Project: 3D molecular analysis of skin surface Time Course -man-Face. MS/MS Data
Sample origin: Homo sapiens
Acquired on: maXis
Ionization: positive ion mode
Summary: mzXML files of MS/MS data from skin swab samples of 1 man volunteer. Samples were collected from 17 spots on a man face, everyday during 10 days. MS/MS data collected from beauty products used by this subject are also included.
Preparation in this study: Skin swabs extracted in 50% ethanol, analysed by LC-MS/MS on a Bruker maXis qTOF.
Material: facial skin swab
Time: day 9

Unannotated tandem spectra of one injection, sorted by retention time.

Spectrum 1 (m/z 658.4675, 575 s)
# mz  intensity (%)
173.1494  33
214.1586  52
243.1757  100
244.1643  41
272.1956  42
272.7062  40
301.2204  37
369.2563  51
427.3045  35
430.9146  33
486.3746  37
525.3669  36
546.7050  34
605.4039  37
615.5389  37
654.4383  36
655.4576  34
656.6090  34

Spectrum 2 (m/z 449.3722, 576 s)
# mz  intensity (%)
149.0306  32
158.9580  17
167.0276  14
188.9829  17
226.2257  16
254.1413  22
258.8813  13
259.2657  21
299.1967  24
311.1391  28
350.8210  14
370.8300  18
381.2957  39
382.3044  24
446.7971  29
447.2979  21
447.3442  39
449.3767  100

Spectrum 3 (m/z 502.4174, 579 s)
# mz  intensity (%)
159.9658  28
226.9491  72
227.9519  49
263.1288  33
320.8684  40
363.9284  30
364.9359  48
368.9543  32
372.2609  29
388.8331  40
430.9203  38
431.9001  33
432.9099  42
437.2149  32
458.1301  33
499.2849  34
499.4006  29
502.4185  100

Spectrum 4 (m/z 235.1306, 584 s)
# mz  intensity (%)
97.5520  13
151.2680  7
162.2520  4
223.6867  4
235.1296  100

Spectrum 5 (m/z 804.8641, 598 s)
# mz  intensity (%)
158.9636  19
172.9908  20
204.9544  26
226.9509  100
239.2656  22
265.9385  20
294.9394  23
361.1284  26
362.9253  53
436.1334  28
450.7897  21
566.8994  20
585.8004  24
628.8735  25
702.8941  36
764.8251  21
769.9858  20
802.5709  25

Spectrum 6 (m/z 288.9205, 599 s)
# mz  intensity (%)
218.8596  20
220.9359  100
250.9057  38
